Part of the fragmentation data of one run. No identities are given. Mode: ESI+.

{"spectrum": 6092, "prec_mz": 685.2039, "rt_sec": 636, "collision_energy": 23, "mz": [221.085,239.095,341.018,342.018,355.071,356.071,359.028,360.030,391.305,429.089,430.089,625.579,643.588,685.207], "intensity": [144,150,76,77,380,352,291,280,177,616,1000,164,918,206]}

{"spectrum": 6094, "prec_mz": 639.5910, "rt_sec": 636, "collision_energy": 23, "mz": [128.120,153.040,167.019,169.035,185.030,387.311,403.306,405.321,421.315,443.411,639.592], "intensity": [19,30,72,49,53,143,37,1000,24,21,684]}

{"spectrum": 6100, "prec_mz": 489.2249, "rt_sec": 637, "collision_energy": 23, "mz": [103.072,175.815,202.066,377.190,418.996,433.250,489.225], "intensity": [15,18,29,21,21,43,1000]}

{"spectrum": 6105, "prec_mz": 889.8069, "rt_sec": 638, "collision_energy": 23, "mz": [102.128,103.131,115.924,124.915,147.120,214.060,261.222,317.248,576.509,577.517,578.522,591.499,595.471,616.501], "intensity": [541,76,44,42,48,41,70,60,48,94,106,155,1000,92]}

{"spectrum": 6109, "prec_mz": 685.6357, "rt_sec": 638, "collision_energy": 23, "mz": [221.085,239.094,355.070,356.070,357.068,359.029,360.030,391.305,429.089,430.090,431.087,625.575,643.587,685.635], "intensity": [217,212,451,328,204,339,302,248,790,1000,589,261,999,151]}

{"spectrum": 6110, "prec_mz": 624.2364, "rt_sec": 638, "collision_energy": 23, "mz": [221.084,239.095,295.104,314.351,332.390,369.123,618.522], "intensity": [488,705,1000,486,372,833,404]}

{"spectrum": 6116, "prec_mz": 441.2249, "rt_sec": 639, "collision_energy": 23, "mz": [60.033,66.999,69.092,94.951,173.073,257.103,296.828,441.224], "intensity": [9,9,8,9,10,11,8,1000]}

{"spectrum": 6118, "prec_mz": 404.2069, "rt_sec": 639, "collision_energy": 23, "mz": [88.009,112.132,191.107,337.869,380.214], "intensity": [920,880,1000,947,906]}

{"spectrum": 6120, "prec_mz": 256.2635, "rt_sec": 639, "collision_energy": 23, "mz": [256.263], "intensity": [1000]}

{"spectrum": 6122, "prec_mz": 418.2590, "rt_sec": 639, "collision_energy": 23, "mz": [54.067,87.979,147.921,201.819,328.389,379.078,381.201,386.884,404.848,405.381], "intensity": [801,844,811,924,1000,906,931,742,957,743]}

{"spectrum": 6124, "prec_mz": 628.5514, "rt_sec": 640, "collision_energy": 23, "mz": [130.123,158.137,292.267,346.778,371.200,457.719,501.655], "intensity": [877,1000,993,851,891,956,998]}

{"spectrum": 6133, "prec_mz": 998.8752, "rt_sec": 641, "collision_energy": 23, "mz": [184.073,302.357,624.318,676.065,681.811], "intensity": [1000,700,645,627,695]}

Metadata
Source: Homo sapiens
Mass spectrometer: Thermo Orbitrap Exploris 240
Preparation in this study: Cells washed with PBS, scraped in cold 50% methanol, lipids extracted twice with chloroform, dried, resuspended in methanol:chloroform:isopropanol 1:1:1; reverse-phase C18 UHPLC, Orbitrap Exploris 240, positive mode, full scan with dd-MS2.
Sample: treatment: HCMV infection (TB40/E-GFP); time: 72 hours post infection; material: cultured fibroblast cells; strain: HFF-hTERT fibroblasts
Data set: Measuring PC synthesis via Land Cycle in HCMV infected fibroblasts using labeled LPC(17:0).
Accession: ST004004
